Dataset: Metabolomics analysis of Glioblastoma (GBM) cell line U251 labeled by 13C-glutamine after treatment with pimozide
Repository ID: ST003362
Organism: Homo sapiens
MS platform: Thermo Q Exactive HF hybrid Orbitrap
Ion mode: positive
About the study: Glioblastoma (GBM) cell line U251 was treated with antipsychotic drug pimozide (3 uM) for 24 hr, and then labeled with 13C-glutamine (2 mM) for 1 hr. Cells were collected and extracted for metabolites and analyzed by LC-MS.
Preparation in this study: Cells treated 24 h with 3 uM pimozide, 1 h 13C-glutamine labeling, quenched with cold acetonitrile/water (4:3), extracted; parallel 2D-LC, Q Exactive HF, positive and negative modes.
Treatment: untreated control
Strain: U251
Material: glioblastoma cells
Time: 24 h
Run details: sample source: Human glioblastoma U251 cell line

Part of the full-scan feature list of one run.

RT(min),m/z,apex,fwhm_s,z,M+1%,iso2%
17.94,279.093,3.3e5,2,1,22,-
17.94,221.153,7.7e5,3,1,14,-
17.95,309.209,2.2e5,5,-,-,-
17.95,260.167,1.7e5,10,1,17,-
17.96,297.181,5.0e5,2,1,20,-
17.98,290.268,2.9e5,4,1,18,-
17.98,281.173,2.4e5,16,-,-,-
17.99,240.195,1.7e5,2,-,-,-
17.99,204.138,3.7e5,3,-,-,-
18.00,249.111,2.2e5,3,1,14,-
18.01,353.229,1.5e5,5,1,22,-
18.03,272.221,7.2e5,2,1,17,-
18.04,294.203,2.4e5,2,1,15,-
18.04,254.211,2.7e5,2,1,19,-
18.05,183.138,1.7e5,6,-,-,-
18.06,236.164,1.1e6,3,1,15,-
18.06,197.117,1.7e5,3,-,-,-
18.07,216.922,3.3e5,263,-,-,-
18.08,310.200,1.9e5,2,1,18,-
18.09,338.217,1.6e5,4,-,-,-
18.10,295.189,2.0e5,14,-,-,-
18.11,231.195,6.3e5,2,1,14,-
18.11,145.122,5.4e5,2,1,10,-
18.11,127.111,4.7e5,3,1,8,-
18.11,253.177,4.5e5,4,1,14,-
18.11,286.201,2.7e5,4,-,-,-
18.11,141.091,2.7e5,3,-,-,-
18.11,299.122,2.5e5,2,1,18,-
18.11,293.114,1.6e5,3,-,-,-
18.12,277.140,5.6e5,3,1,17,-
18.12,181.122,3.0e5,4,1,13,-
18.12,284.185,2.1e5,3,-,-,-
18.14,186.221,7.6e5,15,-,-,-
18.14,263.163,7.1e5,3,1,17,-
18.14,251.163,1.7e5,9,1,15,-
18.17,267.195,3.0e5,2,1,14,-
18.17,318.190,2.9e5,5,1,21,-
18.18,369.187,1.7e5,4,1,17,-
18.18,225.148,1.2e6,2,1,14,-
18.18,282.206,7.9e5,2,1,17,-
18.20,199.169,4.4e5,6,1,16,-
18.23,283.190,3.1e5,6,1,14,-
18.25,300.216,1.7e5,7,1,17,-
18.25,266.232,5.8e5,4,1,15,-
18.25,241.179,4.8e5,5,1,14,-
18.25,271.188,3.2e5,4,-,-,-
18.25,258.206,2.5e5,5,1,15,-
18.26,342.190,1.6e5,2,-,-,-
18.26,137.096,2.1e5,5,-,-,-
18.27,197.117,3.8e5,3,1,13,-
18.27,233.174,2.9e5,2,1,13,-
18.28,346.221,2.6e5,5,1,18,-
18.30,277.200,8.5e5,2,1,14,-
18.30,299.182,1.0e6,2,1,14,-
18.30,171.138,7.9e5,2,1,10,-
18.31,156.120,1.5e5,31,-,-,-
18.36,183.138,2.2e5,3,1,12,-
18.36,302.195,2.5e5,4,1,18,-
18.40,267.194,1.6e5,6,-,-,-
18.43,198.185,2.5e5,2,1,12,-
18.43,325.200,1.6e5,8,-,-,-
18.44,235.132,1.2e6,5,1,16,-
18.44,230.175,1.6e5,4,1,15,-
18.45,274.201,3.7e5,5,1,15,-
18.46,253.179,6.4e5,9,1,15,-
18.47,149.023,4.5e5,3,-,-,-
18.48,177.054,3.3e5,3,1,11,-
18.48,223.096,2.9e5,3,1,13,-
18.48,294.227,3.2e5,3,-,-,-
18.48,299.182,2.4e5,3,-,-,-
18.51,338.252,1.9e5,3,-,-,-
18.53,217.122,2.1e5,2,1,15,-
18.53,239.164,1.2e6,4,1,15,-
18.55,237.148,1.6e5,5,1,16,-
18.57,197.153,6.6e5,2,1,13,-
18.57,121.101,3.1e5,4,1,11,-
18.57,139.111,2.4e5,3,1,9,-
18.58,327.007,1.0e6,4,1,11,98
18.58,331.001,3.2e5,4,-,-,-
18.63,209.153,1.3e6,3,1,14,-
18.63,179.106,3.1e5,3,-,-,-
18.63,311.183,2.9e5,3,-,-,-
18.63,249.148,1.8e5,3,1,15,-
18.63,183.138,2.2e5,6,1,12,-
18.64,196.169,4.7e5,2,1,13,-
18.64,413.057,3.1e5,2,1,12,-
18.67,272.222,9.6e5,4,1,16,-
18.67,237.184,7.5e5,3,1,15,-
18.67,277.177,4.4e5,4,1,17,-
18.70,99.512,2.7e5,5,-,-,-
18.70,157.974,2.2e5,81,-,-,-
18.70,407.300,8.6e5,2,1,24,-
18.71,768.533,5.5e5,1,1,44,7
18.71,210.185,3.9e5,3,1,12,-
18.71,434.311,3.8e5,2,1,29,-
18.71,423.295,3.2e5,2,1,24,-
18.71,414.215,2.0e5,2,-,-,-
18.71,405.285,1.8e5,2,-,-,-
18.71,228.195,6.8e5,3,-,-,-
18.71,199.001,4.8e5,71,-,-,-
18.71,184.985,2.4e5,79,-,-,-
18.71,362.216,2.0e5,4,-,-,-
18.71,200.996,2.0e5,67,-,-,-
18.71,74.060,3.3e5,132,-,-,-
18.72,409.174,8.1e5,2,1,20,-
18.72,387.192,6.0e5,2,1,21,-
18.72,309.205,3.7e5,3,-,-,-
18.72,404.219,3.0e5,2,1,32,-
18.72,270.315,2.9e5,3,1,20,-
18.72,139.988,2.1e5,30,-,-,-
18.72,92.037,2.0e5,7,-,-,-
18.72,344.243,1.6e5,3,1,17,-
18.74,269.209,2.9e5,4,1,17,-
18.75,186.185,2.0e5,3,-,-,-
18.75,213.185,7.9e5,3,1,14,-
18.75,208.169,1.7e5,2,-,-,-
18.75,230.211,1.9e5,3,1,16,-
18.75,235.167,1.6e5,4,-,-,-
18.80,230.247,4.4e5,11,-,-,-
18.82,311.182,2.0e5,4,1,18,-
18.83,231.137,1.6e5,3,1,15,-
18.83,415.212,2.4e5,5,1,23,-
18.83,437.192,1.9e5,4,1,28,-
18.84,432.236,5.3e5,4,1,29,6
18.84,323.146,7.0e5,7,1,17,-
18.84,113.059,8.7e5,3,1,4,-
18.84,301.164,8.5e5,3,1,14,-
18.84,279.194,1.7e5,5,1,15,-
18.84,256.226,1.7e5,5,1,18,-
18.89,200.237,2.7e5,14,-,-,-
18.94,297.205,1.7e5,9,-,-,-
18.95,328.211,1.5e5,3,-,-,-
18.96,241.177,3.7e5,3,1,12,-
18.96,219.195,2.4e5,3,1,11,10
18.97,335.218,5.5e5,4,1,19,-
18.97,313.236,3.0e5,4,1,18,-
18.97,330.263,1.9e5,5,1,24,-
18.99,280.248,2.8e5,2,-,-,-
18.99,263.221,2.1e5,2,-,-,-
18.99,253.179,2.1e5,3,-,-,-
18.99,111.020,1.6e5,46,-,-,-
19.01,225.184,3.2e5,3,1,14,-
19.01,269.172,6.1e5,2,1,14,-
19.02,313.198,2.2e5,2,1,17,-
19.02,308.242,2.1e5,2,-,-,-
19.03,197.153,1.9e5,7,1,17,-
19.04,307.224,1.7e5,5,-,-,-
19.05,251.163,2.1e5,6,1,17,-
19.06,310.200,1.3e6,2,1,19,-
19.06,326.195,1.6e5,2,1,24,-
19.07,198.185,3.4e5,3,1,12,-
19.12,332.279,7.2e5,2,1,20,3
19.12,337.234,5.1e5,2,-,-,-
19.12,383.167,1.6e5,4,-,-,-
19.14,191.179,4.4e5,3,1,17,-
19.14,283.226,2.4e5,3,1,16,-
19.14,265.216,2.1e5,2,1,19,-
19.14,272.258,2.1e5,3,-,-,-
19.14,151.148,1.7e5,3,-,-,-
19.15,195.101,2.8e5,3,1,13,-
19.17,376.305,1.9e5,3,1,26,-
19.21,298.200,3.4e5,3,1,18,-
19.23,337.104,8.1e5,2,1,20,-
19.23,149.059,1.9e5,2,-,-,-
19.23,332.148,1.6e5,2,1,21,-
19.25,298.346,3.5e5,3,1,24,-
19.28,200.201,2.0e5,3,1,15,-
19.30,378.211,2.1e5,2,1,20,-
19.30,307.188,1.6e5,9,1,22,-
19.36,283.226,2.2e5,5,1,16,-
19.37,402.357,1.5e5,5,-,-,-
19.39,214.216,5.2e5,2,1,15,-
19.43,145.122,1.8e5,3,-,-,-
19.43,228.268,3.8e5,17,1,17,-
19.43,303.154,2.7e5,2,1,17,-
19.43,289.237,2.4e5,2,1,17,-
19.43,371.141,1.5e5,2,1,16,-
19.46,392.254,2.5e5,2,1,32,-
19.46,409.280,2.4e5,2,1,25,-
19.46,229.169,1.6e5,28,-,-,-
19.46,269.163,1.7e5,2,-,-,-
19.47,317.268,2.2e5,3,-,-,-
19.47,253.179,1.7e5,4,-,-,-
19.50,251.127,2.9e5,3,1,13,-
19.50,149.023,2.7e5,3,1,10,-
19.51,496.339,3.2e5,2,1,26,-
19.51,333.334,2.4e5,6,-,-,-
19.53,332.330,9.6e5,6,-,-,-
19.53,255.193,1.7e5,3,-,-,-
19.55,294.263,2.0e5,3,1,23,-
19.56,241.216,2.8e5,3,1,16,-
19.57,295.226,3.6e5,3,1,18,-
19.57,533.206,1.9e5,2,1,31,-
19.58,309.205,3.0e5,5,1,20,-
19.60,219.195,4.8e5,3,1,13,-
19.60,236.222,3.6e5,3,1,14,-
19.61,200.201,1.1e6,3,1,13,-
19.61,325.200,2.7e5,2,1,19,-
19.66,349.059,1.8e5,2,1,21,-
19.66,327.077,1.2e6,2,1,19,3
